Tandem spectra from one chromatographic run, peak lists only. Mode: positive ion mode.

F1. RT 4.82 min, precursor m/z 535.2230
533.3774;41
532.3570;30
479.1984;29
462.1873;28
461.1841;100
443.1737;28
263.1243;62
226.1382;36
169.1117;47
136.0488;26
129.0755;70
110.0433;25
84.0481;31
70.0294;47

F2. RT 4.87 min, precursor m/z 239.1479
239.1479;100
161.0509;5
148.9884;14
145.0758;5
139.0135;6
130.9749;9
126.0027;15
112.9949;9
107.0569;5
98.9436;5

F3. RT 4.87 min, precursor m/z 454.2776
452.3376;4
257.2207;4
256.2229;13
255.2173;100
226.1384;5
211.1254;7
167.0563;4
148.9938;7
136.0502;4
130.9734;6
129.0740;7
120.0533;12
110.0411;5
102.0275;5

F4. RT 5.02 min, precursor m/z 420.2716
344.2128;8
313.2470;8
312.2416;26
266.2325;10
242.2337;9
196.0439;25
180.0195;9
179.0155;100
160.0190;8
148.9885;11
130.9742;23
121.9995;8
119.9828;23
106.9864;11

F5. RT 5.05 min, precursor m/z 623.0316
623.0318;88
558.0140;34
541.0056;10
540.0040;100
477.9850;39
475.9895;25
457.9775;8
455.9822;21
415.9656;15
413.9691;16
393.9633;25
351.9508;9
331.9435;14
289.9317;8

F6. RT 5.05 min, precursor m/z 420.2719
313.2464;8
312.2417;29
299.2454;8
266.2345;8
242.2316;8
196.0441;23
180.0183;6
179.0158;100
178.0303;7
148.9874;14
130.9749;22
122.0002;9
119.9838;25
106.9856;9

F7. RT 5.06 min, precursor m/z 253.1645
253.1646;100
197.0997;5
167.0010;4
148.9874;7
130.9749;17
126.0030;7
105.0415;6
98.9444;6
95.0537;4

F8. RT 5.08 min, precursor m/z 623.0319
623.0316;82
558.0146;35
541.0062;10
540.0039;100
477.9853;39
475.9890;24
457.9786;6
455.9827;23
415.9658;16
413.9698;18
393.9631;26
351.9503;11
331.9436;15
289.9307;9

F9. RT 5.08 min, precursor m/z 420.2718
312.2420;29
299.2452;11
196.0433;24
180.0209;9
179.0158;100
178.0316;6
167.0007;8
160.0187;9
148.9876;15
130.9743;22
121.9998;12
119.9837;21
106.9872;8
88.9738;7

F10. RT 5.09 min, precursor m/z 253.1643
253.1644;100
195.0891;5
148.9872;14
139.0148;5
130.9750;17
103.0248;6
98.9443;6
98.0053;5
91.0223;6

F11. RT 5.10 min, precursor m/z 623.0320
623.0308;84
558.0147;34
541.0056;10
540.0035;100
477.9846;39
475.9893;25
457.9782;7
455.9826;22
415.9656;13
413.9710;15
393.9634;27
351.9507;9
331.9438;13
289.9299;9

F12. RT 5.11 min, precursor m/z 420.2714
312.2408;26
266.2315;11
211.1244;12
196.0449;22
179.0158;100
166.9993;17
160.0226;12
148.9876;27
130.9752;41
122.0000;12
119.9846;26
109.0705;11
106.9862;11
98.9446;13

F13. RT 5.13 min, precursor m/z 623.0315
623.0315;88
558.0140;34
541.0076;9
540.0037;100
477.9852;41
475.9893;27
457.9780;7
455.9824;22
415.9657;15
413.9700;17
393.9633;26
351.9501;10
331.9436;14
289.9299;7

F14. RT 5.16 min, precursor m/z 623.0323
623.0316;89
558.0151;33
541.0060;9
540.0038;100
477.9853;39
475.9894;25
457.9799;6
455.9829;20
415.9662;15
413.9701;16
393.9641;25
351.9499;10
331.9431;13
289.9306;8

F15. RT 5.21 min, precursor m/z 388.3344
388.3329;11
284.2531;23
283.2496;100
150.0878;7
133.0798;7
132.0754;66
114.0627;5

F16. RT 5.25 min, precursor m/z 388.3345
388.3328;15
284.2527;29
283.2495;100
150.0872;10
148.9901;8
132.0758;83
130.9742;10
114.0629;5
84.0471;5

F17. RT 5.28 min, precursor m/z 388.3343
388.3342;15
284.2538;22
283.2500;100
225.0247;20
223.0465;6
191.0012;6
150.0884;13
149.0191;6
133.0780;8
132.0755;82
114.0633;11
95.0547;6
88.0438;7
70.0301;5

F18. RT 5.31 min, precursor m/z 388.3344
299.0489;28
284.2528;37
283.2496;100
283.0166;9
227.0219;10
226.0258;24
225.0246;70
224.0458;8
223.0474;33
207.0158;16
133.0777;18
132.0752;36
130.9749;14
70.0298;12

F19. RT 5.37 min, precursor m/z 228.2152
228.2149;100
181.0776;10
154.0452;6
125.0430;5
116.0776;12
114.0611;6
102.0610;12
88.0429;14

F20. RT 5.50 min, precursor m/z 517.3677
517.3660;100
515.3745;8
515.3242;5
438.3540;5
283.2520;8
183.1327;5
148.9881;4
110.0415;6

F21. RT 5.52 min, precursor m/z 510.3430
312.2868;20
311.2827;100
283.2566;4
211.1246;6
155.0602;4
136.0496;4
133.0585;5

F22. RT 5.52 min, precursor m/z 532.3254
532.3232;23
530.3418;9
529.3569;10
409.3426;6
408.3408;6
313.2870;9
312.2853;24
311.2831;100
263.1219;11
226.1359;6
217.1169;8
169.1118;7
129.0773;9
102.0604;6

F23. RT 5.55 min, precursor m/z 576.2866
496.3273;10
312.2834;14
311.2842;27
292.0033;25
232.0500;13
231.0511;14
230.0528;100
212.0394;44
211.1240;9
171.0559;14
150.0874;30
132.0768;12
120.0541;10
116.0429;12

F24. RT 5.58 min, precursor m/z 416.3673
416.3672;18
414.2821;8
299.2720;6
298.2704;20
297.2648;79
284.2518;39
283.2510;100
211.1253;4
119.0596;8
109.0722;6
97.0681;5

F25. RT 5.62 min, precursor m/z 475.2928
473.3366;23
364.1677;31
363.1620;73
308.0999;17
307.0980;86
252.0337;16
251.0314;100

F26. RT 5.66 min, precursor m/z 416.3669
416.3672;23
312.2868;30
311.2829;100
283.2505;5
251.0329;6
150.0882;8
133.0791;6
132.0754;79
114.0628;10
88.0424;4

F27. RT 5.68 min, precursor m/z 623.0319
623.0312;84
558.0153;30
541.0056;9
540.0039;100
477.9852;41
475.9888;21
457.9785;6
455.9828;20
415.9654;15
413.9697;14
393.9624;23
351.9516;8
331.9435;10
289.9302;6

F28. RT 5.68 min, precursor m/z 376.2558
376.2548;7
185.1121;6
171.0942;4
160.0971;7
159.0932;46
146.0789;15
145.0764;100
131.0593;16
120.0612;8
119.0572;56
117.0417;20
86.0273;17

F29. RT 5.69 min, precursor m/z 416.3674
416.3666;18
312.2868;26
311.2834;100
251.0315;7
150.0876;9
132.0755;94
114.0629;12
88.0432;6

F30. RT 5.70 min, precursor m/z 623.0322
623.0317;79
558.0150;33
541.0065;10
540.0043;100
477.9851;42
475.9888;25
457.9791;7
455.9822;21
415.9659;14
413.9707;17
393.9634;25
351.9510;10
331.9440;14
289.9310;9

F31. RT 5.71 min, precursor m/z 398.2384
398.2378;100
396.2213;3
138.0677;2
129.0439;2
119.0583;2

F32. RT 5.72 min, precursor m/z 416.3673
416.3680;22
312.2858;35
311.2837;100
251.0318;7
150.0886;9
133.0773;6
132.0752;82
114.0624;10
88.0442;5

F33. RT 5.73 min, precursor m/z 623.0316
623.0320;92
558.0145;32
541.0057;11
540.0040;100
477.9855;36
475.9889;21
457.9796;7
455.9826;20
415.9658;13
413.9703;13
393.9635;22
351.9498;9
331.9431;12
289.9307;7

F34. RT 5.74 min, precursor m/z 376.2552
160.0962;7
159.0935;38
146.0798;11
145.0765;100
131.0585;15
120.0605;7
119.0577;75
117.0420;28
91.0230;5
86.0275;17

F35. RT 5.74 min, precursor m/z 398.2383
398.2379;100
396.2225;3
311.2805;3
283.2518;2
197.1097;2

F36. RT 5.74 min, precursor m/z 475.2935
364.1659;21
363.1625;67
308.1021;16
307.0971;81
269.0420;5
252.0347;18
251.0315;100

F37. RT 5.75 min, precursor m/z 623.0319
623.0319;82
558.0153;32
541.0074;11
540.0036;100
477.9854;40
475.9901;25
457.9793;7
455.9827;23
415.9667;14
413.9705;16
393.9630;26
351.9505;10
331.9433;14
289.9301;8

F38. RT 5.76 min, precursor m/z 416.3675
416.3674;17
312.2862;27
311.2827;100
150.0876;6
133.0799;7
132.0757;86
114.0636;9
88.0433;5

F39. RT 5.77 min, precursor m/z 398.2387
398.2379;100
396.2245;5
340.3527;7
283.2536;9
174.9917;6
159.0932;5
157.0733;6
145.0735;9
133.0762;6
129.0725;9
84.0497;5

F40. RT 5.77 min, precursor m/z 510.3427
365.2033;7
337.2162;11
312.2881;39
311.2818;100
283.2526;10
256.2485;11
233.1141;9
217.1207;9
183.1248;7
169.1071;6
155.0867;6
155.0526;6
136.0505;18
89.0263;6

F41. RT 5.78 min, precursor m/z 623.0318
623.0315;84
558.0143;34
541.0060;11
540.0036;100
477.9854;39
475.9894;25
457.9790;7
455.9830;21
415.9672;15
413.9709;16
393.9630;23
351.9519;11
331.9440;14
289.9304;8

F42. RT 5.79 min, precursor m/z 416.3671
416.3700;20
312.2862;25
311.2836;100
251.0329;9
133.0781;8
132.0754;70
114.0626;10

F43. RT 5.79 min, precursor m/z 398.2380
398.2380;100
159.0945;8
133.0747;8
129.0739;9

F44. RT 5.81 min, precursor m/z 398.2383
398.2375;100
159.0949;10
131.0575;9

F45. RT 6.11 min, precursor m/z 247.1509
165.0932;9
154.0484;25
149.0657;7
148.0624;25
125.0659;12
124.0603;100
120.0529;24
103.0238;7
98.0302;19
83.0260;9
70.0315;5

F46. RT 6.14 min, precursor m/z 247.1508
245.1116;5
165.0903;8
154.0490;21
148.0626;33
125.0615;22
124.0588;100
120.0527;15
107.0311;11
98.0290;13
83.0306;5

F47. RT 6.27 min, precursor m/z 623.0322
623.0319;79
558.0148;36
541.0057;9
540.0042;100
477.9850;40
475.9896;23
457.9785;7
455.9822;19
415.9665;15
413.9700;15
393.9636;26
351.9502;10
331.9430;13
289.9317;7

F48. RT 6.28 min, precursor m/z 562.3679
562.3690;100
560.5808;5
560.5177;7
560.4243;14
560.1304;16
559.5175;7
559.4167;16
559.1209;18
361.1827;11
360.1778;6
282.2662;8
263.1225;13
166.0695;7
144.0523;7

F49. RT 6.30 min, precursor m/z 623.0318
623.0324;84
558.0154;33
541.0062;10
540.0046;100
477.9858;40
475.9897;21
457.9787;7
455.9825;22
415.9665;13
413.9703;13
393.9638;24
351.9519;8
331.9433;12
289.9307;7

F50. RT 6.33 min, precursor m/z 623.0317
623.0314;85
558.0148;34
541.0059;9
540.0034;100
477.9854;37
475.9900;22
457.9773;6
455.9819;20
415.9655;13
413.9703;16
393.9638;22
351.9511;8
331.9428;13
289.9312;7

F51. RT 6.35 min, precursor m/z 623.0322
623.0318;80
558.0142;36
541.0062;9
540.0040;100
477.9848;40
475.9888;24
457.9778;7
455.9829;23
415.9665;15
413.9712;17
393.9639;26
351.9511;11
331.9432;14
289.9294;8

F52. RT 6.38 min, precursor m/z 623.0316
623.0312;87
558.0144;37
541.0063;9
540.0037;100
477.9853;44
475.9897;25
457.9801;6
455.9826;21
415.9665;15
413.9702;16
393.9639;24
351.9510;11
331.9439;14
289.9300;7

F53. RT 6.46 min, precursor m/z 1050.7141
1050.7141;68
937.6295;20
700.4708;30
699.4660;100
596.4273;43
568.3699;22
483.3368;34
465.3294;23
455.2825;66
409.2721;16
370.2491;18
352.2384;20
342.1915;44
227.1589;34

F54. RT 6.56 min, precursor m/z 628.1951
625.0371;13
371.0919;12
359.0193;24
357.0583;15
356.0602;39
355.0609;100
300.0518;19
299.0490;62
286.9948;11
284.9956;42
266.9841;13
225.0250;31
224.0473;13
223.0458;53

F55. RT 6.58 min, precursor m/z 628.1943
625.0356;14
371.0917;16
359.0200;33
357.0591;25
356.0622;49
355.0605;100
301.0475;15
300.0506;13
299.0501;56
284.9961;56
266.9850;13
225.0266;48
224.0476;16
223.0463;63

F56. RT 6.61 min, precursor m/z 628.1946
625.0359;18
371.0955;15
359.0190;36
357.0592;20
356.0638;30
355.0589;100
300.0480;13
299.0493;68
285.9980;14
284.9959;37
281.0401;14
225.0255;37
224.0481;15
223.0464;57

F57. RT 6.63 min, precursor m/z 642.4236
642.4243;100
640.5870;3
523.4591;2
377.2045;1
355.2428;1
311.2838;2
284.2552;2
283.2504;9
255.2171;3
188.0836;1
177.0892;3
166.0685;4
144.0546;2
133.0601;2

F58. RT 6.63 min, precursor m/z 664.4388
664.4367;100
607.3920;8
551.3320;10
495.4290;5
495.2617;9
355.2399;10
312.2840;8
311.2834;42
284.2508;7
283.2501;47
211.1880;5
145.0236;8
144.0520;7
133.0602;4

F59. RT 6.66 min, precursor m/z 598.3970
598.3962;100
596.5867;3
595.5549;1
595.4313;1
421.2305;2
377.2039;1
311.2960;1
299.2509;1
221.1249;2
177.0900;2
166.0688;2
146.0699;1
144.0522;5
133.0596;5

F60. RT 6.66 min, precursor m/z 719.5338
717.4670;9
551.5008;8
524.4701;7
523.4694;19
385.2502;11
299.2429;8
223.1884;5
195.9895;4
194.9832;100
187.0397;45
127.0116;10
95.0537;5

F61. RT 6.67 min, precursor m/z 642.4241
642.4249;100
640.5897;15
312.2933;4
311.2811;13
299.2432;3
284.2509;5
283.2499;26
255.2187;6
166.0666;4
144.0498;5
134.9570;3
133.0588;6
89.0278;6

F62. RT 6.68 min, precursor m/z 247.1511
165.0909;6
154.0513;11
148.0619;21
125.0625;5
124.0595;100
120.0530;11
107.0310;5
98.0310;5
83.0272;5

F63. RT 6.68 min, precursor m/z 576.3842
576.3835;100
573.4508;1
573.3053;1
377.2041;1
287.1311;1
210.0998;1
188.0866;1
177.0940;1
166.0666;1
144.0525;3
133.0591;1
102.0383;1
95.0536;1
89.0285;3

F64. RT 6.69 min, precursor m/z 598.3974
598.3956;100
596.5832;7
558.0142;2
312.3112;2
311.3042;2
311.2809;1
310.2988;2
299.2465;1
177.0916;2
144.0514;4
133.0611;2
95.0543;2
89.0274;3

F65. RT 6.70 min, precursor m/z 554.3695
554.3693;100
552.5162;2
552.3664;1
551.6321;2
551.5024;2
550.6317;1
360.1825;4
356.0580;1
263.1259;3
229.1372;4
211.1301;2
183.1291;2
177.0886;1
133.0586;3

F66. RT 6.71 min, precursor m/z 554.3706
554.3691;100
552.5089;3
551.6292;3
551.5021;2
525.2811;2
360.1830;6
327.2025;2
326.1995;3
263.1208;3
229.1369;7
211.1261;3
183.1287;3
177.0913;2
133.0591;2

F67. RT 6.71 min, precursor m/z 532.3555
532.3553;100
530.4695;2
530.3342;1
495.2922;4
473.3119;2
421.2347;2
417.2484;3
377.1793;4
363.1590;3
361.1846;7
282.2628;2
144.0542;1
133.0594;2
89.0260;2

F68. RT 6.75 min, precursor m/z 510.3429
510.3417;100
508.4842;9
507.4739;4
507.3196;3
436.1461;3
362.2405;4
299.2453;4
283.2463;10
256.2501;14
190.1367;3
190.1009;3
171.0423;5
133.0608;4
95.0549;3

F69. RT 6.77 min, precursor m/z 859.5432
859.5433;100
697.4835;1
565.5099;1
561.4874;1
523.4957;1
360.1826;1
341.3260;1
211.1858;1
194.9812;1
177.0886;2
175.0764;1
146.0274;1
133.0614;1

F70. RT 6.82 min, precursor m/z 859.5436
859.5443;100
211.1854;1
145.0243;1
89.0283;1

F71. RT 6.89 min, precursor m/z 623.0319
623.0316;88
558.0144;32
541.0060;12
540.0040;100
477.9845;40
475.9890;23
457.9792;6
455.9828;21
415.9656;14
413.9710;14
393.9633;21
351.9510;9
331.9441;12
289.9313;8

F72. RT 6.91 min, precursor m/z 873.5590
873.5591;100
871.5438;1
711.5103;1
607.3977;1
194.9847;1

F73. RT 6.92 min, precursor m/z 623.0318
623.0314;85
558.0147;34
541.0081;10
540.0040;100
477.9853;40
475.9897;22
457.9781;6
455.9830;21
415.9664;14
413.9710;14
393.9622;24
351.9506;9
331.9443;13
289.9308;7

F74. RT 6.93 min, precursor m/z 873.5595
873.5597;100

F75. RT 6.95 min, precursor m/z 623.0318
623.0320;86
558.0146;33
541.0062;10
540.0035;100
477.9851;40
475.9890;23
457.9784;7
455.9822;22
415.9661;15
413.9712;14
393.9632;22
351.9515;9
331.9433;13
289.9308;8

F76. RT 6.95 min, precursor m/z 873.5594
873.5593;100

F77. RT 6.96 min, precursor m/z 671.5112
669.6234;13
668.6196;20
369.2516;11
355.2379;24
312.2871;26
311.2828;100
299.2472;22
285.2313;15
284.2534;16
283.2500;97
127.0111;7
109.0713;10
108.9995;10
95.0539;7

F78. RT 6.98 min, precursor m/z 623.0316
623.0317;83
558.0150;32
541.0065;9
540.0040;100
477.9855;37
475.9892;23
457.9783;7
455.9824;21
415.9658;12
413.9706;15
393.9628;22
351.9520;9
331.9445;14
289.9298;7

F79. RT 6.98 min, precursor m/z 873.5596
873.5594;100
356.2433;1
145.0254;1

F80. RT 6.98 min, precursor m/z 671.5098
669.6240;13
668.6177;24
369.2536;16
355.2380;18
312.2875;20
311.2829;85
299.2458;18
285.2301;16
284.2525;16
283.2496;100
211.1871;14
127.0112;12
123.0904;9
108.9990;14

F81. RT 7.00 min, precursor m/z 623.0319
623.0312;86
558.0151;32
541.0065;9
540.0040;100
477.9853;39
475.9894;24
457.9774;6
455.9820;21
415.9655;13
413.9695;14
393.9641;25
351.9508;10
331.9434;12
289.9306;7

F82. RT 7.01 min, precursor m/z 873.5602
873.5593;100
194.9794;1

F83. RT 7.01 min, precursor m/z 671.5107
669.6198;11
668.6221;24
369.2545;8
355.2382;15
312.2859;18
311.2833;86
299.2461;12
285.2565;6
285.2303;8
284.2547;19
283.2502;100
211.1868;5
123.0889;6
108.9991;7

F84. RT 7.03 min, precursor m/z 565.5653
328.3294;7
327.3264;21
311.3024;25
310.2996;100
309.3136;16
299.2931;16
284.2745;4
283.2693;21
282.2667;100
281.2812;15

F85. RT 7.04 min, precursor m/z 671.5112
669.6200;13
668.6198;28
369.2528;10
355.2377;15
312.2863;25
311.2831;94
299.2441;10
285.2297;7
284.2534;27
283.2500;100

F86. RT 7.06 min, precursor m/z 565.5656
327.3267;16
311.3022;28
310.2986;100
309.3162;14
299.2933;12
283.2692;20
282.2663;98
281.2800;14

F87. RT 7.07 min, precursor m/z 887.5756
887.5750;100
369.2573;1

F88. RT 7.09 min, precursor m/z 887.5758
887.5748;100
370.2581;1

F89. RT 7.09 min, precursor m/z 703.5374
387.2661;33
370.2593;26
369.2549;100
299.2460;23
225.2043;21
207.1923;24
145.0247;42
137.1065;15
127.0122;24
123.0898;13
111.0876;15
109.0716;13
108.9987;16
95.0536;14

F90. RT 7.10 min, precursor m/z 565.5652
328.3277;5
327.3255;18
311.3008;24
310.2986;97
309.3146;16
299.2934;16
283.2695;24
282.2664;100
281.2808;15

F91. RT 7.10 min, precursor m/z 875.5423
875.5405;100
873.5602;44
803.4882;2
663.4486;3
607.3903;2
551.3260;3
225.2086;2

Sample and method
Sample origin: Micrococcus sp.
Mass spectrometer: impact HD
Study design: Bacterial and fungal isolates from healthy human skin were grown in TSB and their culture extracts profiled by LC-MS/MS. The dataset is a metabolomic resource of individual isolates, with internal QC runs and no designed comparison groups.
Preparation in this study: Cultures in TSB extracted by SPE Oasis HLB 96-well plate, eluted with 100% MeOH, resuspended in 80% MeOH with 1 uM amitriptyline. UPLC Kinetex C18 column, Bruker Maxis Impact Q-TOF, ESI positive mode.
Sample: extract: SPE HLB, 100% MeOH elution; material: culture extract of skin isolate; setting: human skin isolate; medium: TSB
Study: Human Skin Microbiome Isolates
